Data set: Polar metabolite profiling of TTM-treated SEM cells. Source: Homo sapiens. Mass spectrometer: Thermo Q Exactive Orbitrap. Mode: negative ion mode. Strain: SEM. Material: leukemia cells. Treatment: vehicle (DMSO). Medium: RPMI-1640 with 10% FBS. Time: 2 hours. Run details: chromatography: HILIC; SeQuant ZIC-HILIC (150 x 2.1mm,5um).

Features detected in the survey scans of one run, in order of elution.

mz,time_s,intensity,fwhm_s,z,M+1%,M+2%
465.088,570,3.5e5,18,-,-,-
196.061,570,3.4e5,8,-,-,-
383.083,570,3.3e5,7,-,-,-
307.056,570,3.1e5,15,-,-,-
290.088,570,3.0e5,6,-,-,-
381.104,571,2.9e6,20,1,13,-
152.059,571,2.8e6,10,-,-,-
214.048,571,2.6e6,10,-,-,-
259.045,571,2.0e6,83,-,-,-
162.040,571,1.6e6,14,-,-,-
155.035,571,1.3e6,30,-,-,-
301.056,571,1.3e6,33,-,-,-
240.051,571,1.2e6,15,-,-,-
314.051,571,1.2e6,21,-,-,-
298.056,571,1.2e6,17,-,-,-
359.062,571,1.1e6,29,-,-,-
257.030,571,1.1e6,65,-,-,-
272.041,571,1.1e6,20,-,-,-
351.057,571,1.0e6,25,-,-,-
254.066,571,1.0e6,13,-,-,-
395.083,571,9.1e5,65,-,-,-
270.061,571,9.0e5,17,-,-,-
389.072,571,8.5e5,26,-,-,-
239.019,571,8.3e5,17,-,-,-
343.067,571,8.0e5,15,-,-,-
419.083,571,8.0e5,32,-,-,-
401.072,571,7.1e5,20,-,-,-
176.056,571,7.0e5,52,-,-,-
435.078,571,7.0e5,48,-,-,-
296.098,571,6.3e5,23,-,-,-
154.998,571,6.0e5,13,-,-,-
297.025,571,5.3e5,24,-,-,-
437.093,571,5.2e5,60,-,-,-
408.114,571,5.1e5,23,-,-,-
336.073,571,4.8e5,17,-,-,-
279.072,571,4.8e5,23,-,-,-
340.067,571,4.6e5,25,-,-,-
285.061,571,4.5e5,30,-,-,-
354.046,571,4.5e5,11,-,-,-
208.046,571,4.5e5,14,-,-,-
395.063,571,4.3e5,12,-,-,-
260.077,571,4.2e5,31,-,-,-
394.098,571,4.1e5,13,-,-,-
215.056,571,3.7e5,60,-,-,-
108.042,571,3.3e5,10,-,-,-
428.083,571,2.8e5,15,-,-,-
74.025,572,3.3e6,15,-,-,-
192.051,572,2.1e6,31,-,-,-
227.019,572,1.8e6,15,-,-,-
292.067,572,1.6e6,18,-,-,-
202.035,572,1.5e6,14,-,-,-
329.111,572,1.4e6,10,-,-,-
183.029,572,9.3e5,20,-,-,-
218.067,572,9.2e5,39,-,-,-
246.061,572,8.8e5,51,-,-,-
341.051,572,6.3e5,17,-,-,-
124.004,572,6.2e5,41,-,-,-
358.078,572,6.0e5,16,-,-,-
313.056,572,5.6e5,24,-,-,-
237.124,572,5.6e5,106,-,-,-
158.046,572,5.2e5,15,-,-,-
172.025,572,4.8e5,20,-,-,-
140.035,572,4.6e5,60,-,-,-
360.093,572,4.3e5,68,-,-,-
345.083,572,3.9e5,8,-,-,-
458.039,572,3.8e5,22,-,-,-
399.057,572,3.6e5,44,-,-,-
212.028,572,3.5e5,14,-,-,-
251.019,572,3.2e5,8,-,-,-
348.093,573,1.1e6,21,-,-,-
288.072,573,8.5e5,25,-,-,-
139.040,573,8.3e5,32,-,-,-
444.078,573,6.6e5,14,-,-,-
283.045,573,6.1e5,45,-,-,-
252.014,573,5.5e5,23,-,-,-
245.049,573,5.0e5,27,-,-,-
333.082,573,4.3e5,26,-,-,-
362.072,573,4.2e5,28,-,-,-
235.009,573,4.1e5,11,-,-,-
278.088,573,3.8e5,16,-,-,-
260.041,573,3.7e5,28,-,-,-
280.046,573,2.9e5,16,-,-,-
234.061,574,3.5e6,21,-,-,-
393.067,574,3.0e6,38,1,16,-
273.025,574,2.7e6,17,1,16,-
130.051,574,2.5e6,10,-,-,-
267.014,574,1.7e6,18,-,-,-
278.068,574,1.6e6,13,-,-,-
131.035,574,1.6e6,18,-,-,-
153.019,574,1.5e6,31,-,-,-
367.088,574,1.4e6,24,-,-,-
308.079,574,1.2e6,10,-,-,-
286.056,574,1.0e6,17,-,-,-
351.073,574,1.0e6,15,-,-,-
345.046,574,1.0e6,48,-,-,-
379.068,574,1.0e6,20,-,-,-
214.035,574,1.0e6,83,-,-,-
243.050,574,9.4e5,50,-,-,-
276.053,574,8.0e5,12,-,-,-
327.035,574,7.8e5,38,-,-,-
139.003,574,7.0e5,39,-,-,-
348.066,574,6.4e5,15,-,-,-
331.030,574,6.2e5,21,-,-,-
328.067,574,6.1e5,22,-,-,-
376.088,574,6.1e5,20,-,-,-
306.064,574,6.0e5,17,-,-,-
167.035,574,6.0e5,56,-,-,-
203.056,574,5.5e5,17,-,-,-
409.080,574,5.5e5,10,-,-,-
296.041,574,5.4e5,25,-,-,-
373.078,574,5.2e5,25,-,-,-
281.030,574,4.9e5,20,-,-,-
378.075,574,4.8e5,18,-,-,-
310.056,574,4.3e5,20,-,-,-
223.024,574,4.1e5,53,-,-,-
453.088,574,4.0e5,28,-,-,-
222.033,574,3.9e5,12,-,-,-
237.040,574,3.8e5,30,-,-,-
277.072,574,3.7e5,8,-,-,-
400.088,574,3.6e5,10,-,-,-
123.045,574,3.5e5,41,-,-,-
369.046,574,3.4e5,46,-,-,-
156.030,574,3.4e5,12,-,-,-
461.093,574,2.9e5,20,-,-,-
397.099,575,5.3e5,23,-,-,-
449.093,575,5.2e5,24,-,-,-
431.082,575,4.4e5,24,-,-,-
283.009,575,3.9e5,13,-,-,-
303.081,577,4.4e5,9,-,-,-
154.027,577,3.8e5,24,-,-,-
334.076,578,3.3e6,76,-,-,-
244.059,578,3.0e6,43,-,-,-
159.030,578,2.2e6,14,-,-,-
115.040,578,9.4e5,32,-,-,-
213.040,578,7.2e5,25,-,-,-
122.985,578,4.0e5,40,-,-,-
112.040,578,3.3e5,7,-,-,-
160.061,578,2.6e5,9,-,-,-
403.051,579,1.2e6,17,-,-,-
415.071,579,4.6e5,40,-,-,-
186.040,579,3.5e5,15,-,-,-
249.050,579,3.0e5,6,-,-,-
114.056,579,2.9e5,57,-,-,-
171.066,579,2.6e5,21,-,-,-
326.109,580,6.3e5,25,-,-,-
137.024,580,6.3e5,65,-,-,-
168.043,580,5.9e5,20,-,-,-
238.035,580,3.7e5,15,-,-,-
151.040,580,2.2e5,8,-,-,-
137.040,581,2.2e6,12,-,-,-
271.057,581,1.3e6,14,-,-,-
152.011,581,4.8e5,29,-,-,-
382.107,581,2.9e5,7,-,-,-
414.067,582,1.6e6,44,-,-,-
272.054,582,6.6e5,12,-,-,-
525.036,582,5.4e5,13,-,-,-
237.004,582,5.3e5,17,-,-,-
78.959,582,5.0e5,38,-,-,-
393.048,582,2.9e5,7,-,-,-
103.040,582,2.4e5,16,-,-,-
108.045,582,2.3e5,7,-,-,-
363.037,583,2.1e6,17,-,-,-
333.027,583,1.5e6,12,-,-,-
465.069,583,1.2e6,12,-,-,-
398.053,583,1.1e6,12,-,-,-
686.123,583,9.9e5,10,1,32,-
447.058,583,8.7e5,18,-,-,-
334.058,583,7.7e5,9,-,-,-
461.074,583,7.2e5,18,-,-,-
362.041,583,5.3e5,9,-,-,-
435.058,583,5.2e5,12,-,-,-
493.064,583,5.2e5,13,-,-,-
361.057,583,3.3e5,9,-,-,-
364.057,585,8.2e5,16,-,-,-
251.024,585,5.4e5,14,-,-,-
477.068,585,4.2e5,16,-,-,-
717.065,585,3.4e5,13,-,-,-
294.993,586,6.1e5,14,-,-,-
354.046,586,3.4e5,16,-,-,-
422.003,586,2.8e5,6,-,-,-
213.023,587,1.3e6,20,-,-,-
374.086,587,1.1e6,15,-,-,-
362.053,587,1.0e6,13,-,-,-
566.113,587,9.5e5,13,1,26,-
213.001,587,8.7e5,15,-,-,-
412.034,587,5.1e5,14,-,-,-
383.047,587,4.1e5,13,-,-,-
523.074,587,3.7e5,8,-,-,-
259.984,587,2.3e5,10,-,-,-
260.049,587,2.0e5,8,-,-,-
425.003,588,2.2e6,12,1,16,11
332.062,588,1.1e6,44,-,-,-
390.036,588,1.1e6,12,-,-,-
144.030,588,5.4e5,23,-,-,-
502.981,588,5.1e5,9,-,-,-
463.053,588,2.3e5,10,-,-,-
231.062,588,2.0e5,6,-,-,-
171.006,589,2.7e6,16,-,-,-
405.028,589,1.9e6,12,1,13,-
72.993,589,8.1e5,15,-,-,-
